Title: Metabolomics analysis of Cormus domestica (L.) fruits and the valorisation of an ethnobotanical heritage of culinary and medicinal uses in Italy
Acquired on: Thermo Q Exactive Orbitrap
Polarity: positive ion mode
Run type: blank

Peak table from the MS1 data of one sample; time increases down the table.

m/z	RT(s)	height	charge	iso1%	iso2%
271.1582	609	3.2e5	-	-	-
274.1588	609	2.7e5	-	-	-
355.1523	610	1.1e6	1	19	-
253.2138	610	6.5e5	-	-	-
358.3676	610	5.6e5	-	-	-
333.1706	610	4.1e5	-	-	-
309.2762	610	4.9e5	-	-	-
141.0905	610	3.1e5	-	-	-
295.2245	610	5.9e5	-	-	-
309.2409	611	1.1e6	-	-	-
365.1932	611	8.4e5	-	-	-
485.1122	611	6.5e5	1	34	-
155.0289	611	3.0e5	-	-	-
278.9703	611	2.4e5	-	-	-
327.2505	611	7.2e5	-	-	-
313.2136	611	5.7e5	-	-	-
149.0230	611	1.7e6	-	-	-
285.1671	611	3.0e5	-	-	-
379.2452	611	9.0e5	1	26	-
235.2054	611	8.8e5	-	-	-
427.2453	611	6.9e5	-	-	-
298.3467	611	5.9e5	-	-	-
371.2765	611	5.2e5	-	-	-
363.2505	611	5.0e5	-	-	-
415.3027	611	4.9e5	-	-	-
162.9916	612	1.1e6	-	-	-
345.2379	612	5.2e5	-	-	-
135.0803	612	4.8e5	-	-	-
407.2764	612	3.9e5	-	-	-
265.2524	612	2.7e5	-	-	-
459.3289	612	4.7e5	-	-	-
281.2462	612	3.8e5	-	-	-
119.0854	612	3.7e5	-	-	-
739.3813	612	3.4e5	-	-	-
503.3547	612	3.1e5	-	-	-
293.2471	613	6.9e5	-	-	-
307.2606	613	1.5e6	1	24	-
284.3311	613	4.5e5	-	-	-
375.2503	613	4.5e5	-	-	-
285.2787	613	4.4e5	-	-	-
274.9059	613	3.0e5	-	-	-
135.9997	613	2.5e5	-	-	-
149.0231	613	1.6e6	-	-	-
311.2192	613	2.6e5	-	-	-
429.2612	614	3.4e5	-	-	-
331.2243	614	2.2e6	1	20	-
270.3154	614	4.6e5	-	-	-
349.1820	614	3.4e5	-	-	-
399.2714	614	3.0e5	-	-	-
419.2763	614	2.9e5	-	-	-
371.1624	615	9.4e5	-	-	-
337.2347	615	2.0e6	1	15	-
385.3785	615	5.5e5	-	-	-
315.2529	615	5.1e5	-	-	-
285.2212	615	3.6e5	-	-	-
231.1588	615	2.5e5	-	-	-
384.1932	615	1.9e6	1	24	-
430.3888	615	1.1e6	1	26	-
307.2030	615	6.5e5	-	-	-
357.1468	616	5.2e5	-	-	-
250.0861	616	4.8e5	-	-	-
309.2762	616	6.3e5	-	-	-
293.2086	616	1.6e6	1	19	-
152.0083	616	2.8e5	-	-	-
381.2400	617	3.8e5	-	-	-
443.2977	617	2.9e5	-	-	-
407.2768	617	2.5e5	-	-	-
343.2841	617	1.0e6	-	-	-
151.0963	617	6.7e5	-	-	-
263.1980	617	6.0e5	-	-	-
259.2055	617	5.9e5	-	-	-
347.2554	617	4.7e5	-	-	-
360.3106	617	4.4e5	-	-	-
289.2143	617	3.1e5	-	-	-
108.9259	617	2.7e5	-	-	-
399.1785	617	9.6e5	-	-	-
427.2459	617	4.3e5	-	-	-
363.3101	618	9.6e5	-	-	-
195.1225	618	6.8e5	-	-	-
336.3106	618	6.5e5	-	-	-
408.3682	618	4.1e5	-	-	-
433.1537	618	3.2e5	-	-	-
380.3368	618	1.9e6	1	25	-
257.1897	618	1.9e6	1	16	-
407.3364	618	6.0e5	-	-	-
377.1967	618	5.2e5	-	-	-
311.1979	618	4.7e5	-	-	-
533.1998	618	2.7e5	-	-	-
451.3625	618	5.2e5	-	-	-
239.1487	618	3.4e5	-	-	-
737.5015	618	3.4e5	-	-	-
327.2292	618	2.5e5	-	-	-
556.4416	619	1.9e6	1	32	-
600.4678	619	1.3e6	1	34	-
424.2715	619	3.7e5	-	-	-
421.7941	619	3.0e5	-	-	-
242.2476	619	2.9e5	-	-	-
377.7677	619	3.0e5	-	-	-
352.2453	619	2.9e5	-	-	-
299.2580	619	2.9e5	-	-	-
605.4230	619	1.8e6	1	33	-
649.4494	619	1.2e6	1	38	-
323.2191	619	1.1e6	-	-	-
380.2456	619	6.6e5	-	-	-
402.2586	619	6.3e5	-	-	-
688.5202	619	5.2e5	-	-	-
358.2324	619	3.1e5	-	-	-
174.9824	619	2.5e5	-	-	-
732.5465	620	3.0e5	-	-	-
644.4939	620	8.5e5	1	41	-
399.7808	620	3.8e5	-	-	-
402.7602	620	3.6e5	-	-	-
693.4756	621	6.9e5	-	-	-
495.3888	621	3.1e5	-	-	-
329.2449	621	1.7e6	1	23	-
277.2137	621	9.4e5	-	-	-
289.2524	621	3.5e5	-	-	-
209.0331	621	2.5e5	-	-	-
179.0703	622	1.3e6	-	-	-
161.0595	622	8.4e5	-	-	-
291.1953	622	8.3e5	-	-	-
362.3261	622	3.3e5	-	-	-
325.2348	622	1.8e6	1	17	-
383.2555	622	3.6e5	-	-	-
599.4485	622	2.7e5	-	-	-
443.2046	622	6.2e5	-	-	-
427.2452	622	4.9e5	-	-	-
421.2224	622	3.7e5	-	-	-
433.1536	622	2.9e5	-	-	-
349.2137	623	7.3e5	-	-	-
141.0908	623	3.8e5	-	-	-
356.3156	623	3.2e5	-	-	-
375.2502	623	2.9e5	-	-	-
315.1854	623	2.6e5	-	-	-
425.2870	623	1.5e6	1	22	-
421.3398	623	1.1e6	1	26	-
399.3579	623	8.0e5	-	-	-
345.2997	623	4.3e5	-	-	-
371.2190	623	1.1e6	1	20	-
327.2893	623	3.7e5	-	-	-
141.9584	624	1.4e6	-	-	-
263.2368	624	3.5e5	-	-	-
130.9650	624	3.2e5	-	-	-
320.3157	624	2.9e5	-	-	-
171.1377	624	2.5e5	-	-	-
275.2580	625	1.8e6	1	16	-
295.2629	625	1.7e6	1	20	-
439.2664	625	8.1e5	-	-	-
351.2294	625	8.1e5	-	-	-
292.2845	625	6.3e5	-	-	-
313.2137	625	5.5e5	-	-	-
332.2793	625	3.9e5	-	-	-
403.2440	625	2.7e5	-	-	-
273.2059	625	2.7e5	-	-	-
397.2260	625	2.7e5	-	-	-
340.3936	625	3.1e5	-	-	-
149.0182	625	5.6e5	-	-	-
319.2842	625	5.6e5	-	-	-
487.2309	625	5.1e5	-	-	-
336.3106	625	4.7e5	-	-	-
327.2506	625	2.6e5	-	-	-
108.9259	625	2.5e5	-	-	-
380.3369	626	4.5e5	-	-	-
363.3102	626	4.3e5	-	-	-
271.2054	626	3.9e5	-	-	-
285.1671	626	2.7e5	-	-	-
135.9925	626	2.7e5	-	-	-
465.2490	626	2.7e5	-	-	-
547.2151	626	3.0e5	-	-	-
429.2616	626	3.0e5	-	-	-
307.2256	626	1.2e6	1	22	-
135.9997	626	2.5e5	-	-	-
335.2215	627	9.7e5	-	-	-
149.0059	627	6.5e5	-	-	-
399.2112	627	5.4e5	-	-	-
379.2816	627	3.4e5	-	-	-
149.0230	627	1.8e6	-	-	-
267.2293	627	1.3e6	1	18	-
309.2401	627	9.2e5	-	-	-
353.2086	627	6.8e5	-	-	-
360.3106	627	4.2e5	-	-	-
183.1013	627	2.7e5	-	-	-
295.2244	627	5.9e5	-	-	-
309.2762	627	4.0e5	-	-	-
203.1275	627	3.2e5	-	-	-
149.0343	627	2.8e5	-	-	-
312.3623	627	2.6e5	-	-	-
447.3557	628	4.3e5	-	-	-
531.2572	628	3.2e5	-	-	-
425.3741	628	2.7e5	-	-	-
302.2453	629	1.5e6	-	-	-
280.2634	629	6.8e5	-	-	-
306.3001	629	3.1e5	-	-	-
107.0702	629	8.1e5	-	-	-
559.1310	629	6.7e5	1	45	-
327.2293	629	5.3e5	-	-	-
89.0596	629	3.5e5	-	-	-
289.2736	629	2.9e5	-	-	-
453.2930	629	2.9e5	-	-	-
334.3313	629	2.5e5	-	-	-
270.2789	629	6.6e5	-	-	-
428.8017	629	4.3e5	-	-	-
292.2609	630	7.4e5	-	-	-
406.7887	630	5.6e5	-	-	-
183.1015	630	3.0e5	-	-	-
168.9473	630	2.7e5	-	-	-
614.4835	630	1.9e6	1	34	-
377.3258	630	1.9e6	1	24	-
350.3262	630	1.8e6	1	23	-
151.0963	630	1.6e6	-	-	-
658.5096	630	1.2e6	1	48	-
409.2666	630	1.0e6	2	50	-
195.1225	630	9.8e5	-	-	-
702.5358	630	6.7e5	-	-	-
413.2864	630	6.0e5	-	-	-
333.2996	630	4.5e5	-	-	-
384.7755	630	4.3e5	-	-	-
746.5619	630	4.1e5	-	-	-
457.3131	630	3.9e5	-	-	-
371.2558	630	3.6e5	-	-	-
209.0331	630	3.0e5	-	-	-
408.3682	630	2.6e5	-	-	-
130.1225	630	2.5e5	-	-	-
663.4648	630	2.0e6	1	39	-
707.4912	630	1.3e6	1	42	-
422.3837	630	8.4e5	-	-	-
465.3782	630	6.4e5	-	-	-
431.2793	630	6.1e5	-	-	-
751.5174	630	6.0e5	-	-	-
378.3575	630	5.4e5	-	-	-
239.1486	630	4.6e5	-	-	-
116.9901	630	4.1e5	-	-	-
466.4099	630	3.4e5	-	-	-
553.4305	630	3.3e5	-	-	-
283.1751	630	2.7e5	-	-	-
304.9333	630	2.5e5	-	-	-
141.9584	631	1.5e6	-	-	-
277.2137	631	1.3e6	-	-	-
387.2532	631	1.1e6	2	37	-
365.2401	631	7.8e5	-	-	-
421.3520	631	7.8e5	-	-	-
509.4045	631	3.7e5	-	-	-
208.0112	631	3.1e5	-	-	-
325.2130	631	2.8e5	-	-	-
152.9505	631	2.6e5	-	-	-
206.0714	631	2.5e5	-	-	-
369.2609	631	8.0e5	-	-	-
104.1068	631	2.8e5	-	-	-
153.0520	631	2.8e5	-	-	-
176.0226	631	2.8e5	-	-	-
161.0959	631	2.4e5	-	-	-
619.3098	632	5.8e5	-	-	-
425.2870	632	4.3e5	-	-	-
377.2659	632	3.3e5	-	-	-
431.7810	632	3.0e5	-	-	-
347.2553	632	3.0e5	-	-	-
381.2973	632	2.6e5	-	-	-
165.0911	632	4.7e5	-	-	-
289.1773	632	2.9e5	-	-	-
325.2348	632	8.8e5	-	-	-
353.2450	632	4.7e5	-	-	-
703.5397	632	2.6e5	-	-	-
331.2248	633	2.6e5	-	-	-
663.3353	633	3.4e5	-	-	-
165.9875	633	3.3e5	-	-	-
170.9574	633	2.6e5	-	-	-
242.9254	633	2.5e5	-	-	-
405.2033	633	7.1e5	-	-	-
285.2212	633	3.0e5	-	-	-
177.0912	633	2.7e5	-	-	-
141.9584	634	1.3e6	-	-	-
371.2318	634	5.1e5	-	-	-
523.3602	634	3.5e5	-	-	-
329.2449	634	3.1e5	-	-	-
156.9541	634	3.9e5	-	-	-
427.3030	634	3.4e5	-	-	-
201.0730	634	3.4e5	-	-	-
429.2397	635	3.0e5	-	-	-
499.1277	635	3.3e5	-	-	-
377.2659	635	2.1e6	1	29	-
383.2764	635	5.6e5	-	-	-
329.2683	635	3.7e5	-	-	-
323.1957	635	2.8e5	-	-	-
288.9895	636	2.7e5	-	-	-
299.1896	636	2.5e5	-	-	-
331.2163	636	2.4e5	-	-	-
371.1624	636	5.5e5	-	-	-
303.2294	636	2.6e5	-	-	-
368.4248	637	1.4e6	1	24	-
339.1574	637	6.4e5	-	-	-
339.2504	637	1.3e6	-	-	-
322.2715	637	6.5e5	-	-	-
199.0575	638	2.5e5	-	-	-
282.2215	638	1.8e6	1	25	-
149.0230	638	1.4e6	-	-	-
329.2448	638	5.6e5	-	-	-
165.9872	638	3.3e5	-	-	-
135.9925	638	2.6e5	-	-	-
217.0469	638	2.5e5	-	-	-
340.3934	639	3.2e5	-	-	-
274.9058	639	2.9e5	-	-	-
180.9091	639	2.5e5	-	-	-
295.2630	639	8.3e5	-	-	-
281.2452	639	5.9e5	-	-	-
295.2243	639	5.6e5	-	-	-
271.1515	639	2.7e5	-	-	-
313.2735	640	1.0e6	-	-	-
537.3759	640	7.6e5	1	28	-
351.2294	640	6.3e5	-	-	-
330.3000	640	6.0e5	-	-	-
171.1377	640	2.5e5	-	-	-
186.0453	640	2.8e5	-	-	-
165.9876	640	2.6e5	-	-	-
394.2613	640	5.4e5	-	-	-
416.2740	640	4.9e5	-	-	-
438.5032	640	3.8e5	-	-	-
374.8585	641	2.7e5	-	-	-
677.4806	641	1.2e6	1	32	-
628.4991	641	9.5e5	1	34	-
721.5071	641	5.7e5	-	-	-
672.5253	641	5.7e5	-	-	-
585.4762	641	4.8e5	-	-	-
361.2710	641	4.0e5	-	-	-
716.5514	641	2.9e5	-	-	-
206.0714	641	2.6e5	-	-	-
633.4544	641	2.0e6	1	31	-
436.3993	641	4.9e5	-	-	-
354.2694	641	4.0e5	-	-	-
231.0474	641	3.4e5	-	-	-
385.2714	641	3.2e5	-	-	-
396.2710	641	4.7e5	-	-	-
392.3731	641	3.5e5	-	-	-
130.9649	641	2.6e5	-	-	-
496.4204	642	2.1e6	1	26	-
540.4466	642	2.0e6	1	35	-
452.3943	642	1.9e6	1	25	-
408.3681	642	1.8e6	1	22	-
584.4729	642	1.2e6	-	-	-
364.3419	642	9.2e5	-	-	-
151.0963	642	8.0e5	-	-	-
391.3415	642	7.7e5	-	-	-
195.1225	642	5.7e5	-	-	-
378.2216	642	4.9e5	-	-	-
347.3153	642	3.3e5	-	-	-
435.3679	642	3.3e5	-	-	-
479.3937	642	2.7e5	-	-	-
149.0069	642	6.2e5	-	-	-
363.2868	642	4.5e5	-	-	-
303.2316	642	3.6e5	-	-	-
415.3297	642	3.8e5	-	-	-
475.2006	642	2.9e5	-	-	-
141.9584	643	1.3e6	-	-	-
177.9774	643	2.5e5	-	-	-
273.1458	643	5.5e5	-	-	-
372.2481	643	4.2e5	-	-	-
366.2314	643	3.0e5	-	-	-
165.9876	643	2.8e5	-	-	-
183.1015	643	2.7e5	-	-	-
384.3105	643	2.2e6	1	30	-
400.3050	643	1.6e6	1	27	-
161.0958	643	1.4e6	-	-	-
265.1796	643	1.3e6	-	-	-
159.1166	643	6.5e5	-	-	-
377.2087	643	3.7e5	-	-	-
175.1116	643	3.7e5	-	-	-
253.1044	643	3.7e5	-	-	-
150.0084	643	3.1e5	-	-	-
216.9993	643	2.7e5	-	-	-
177.0910	644	5.2e5	-	-	-
320.2350	644	4.9e5	-	-	-
427.3894	644	3.9e5	-	-	-
281.1358	644	2.6e5	-	-	-
347.2554	644	1.9e6	1	27	-
633.1497	644	5.4e5	-	-	-
449.3723	644	5.4e5	-	-	-
451.3027	644	3.4e5	-	-	-
130.0555	644	2.6e5	-	-	-
309.2763	644	2.5e5	-	-	-
293.2473	645	7.6e5	-	-	-
103.0752	645	2.5e5	-	-	-
415.2361	645	6.3e5	-	-	-
369.2400	646	5.7e5	-	-	-
421.2537	646	4.6e5	-	-	-
331.2842	646	4.7e5	-	-	-
551.3917	646	2.5e5	-	-	-
141.9584	646	1.2e6	-	-	-
287.1324	647	2.6e5	-	-	-
363.2506	647	5.2e5	-	-	-
219.1741	647	3.4e5	-	-	-
191.0314	647	3.8e5	-	-	-
149.0230	648	1.4e6	-	-	-
400.3048	648	1.1e6	-	-	-
319.1947	648	8.0e5	-	-	-
365.2003	648	4.0e5	-	-	-
451.3392	648	3.5e5	-	-	-
193.1309	648	2.8e5	-	-	-
138.9892	648	2.7e5	-	-	-
384.3105	648	1.6e6	1	25	-
325.2112	648	1.5e6	1	20	-
265.1797	648	1.3e6	-	-	-
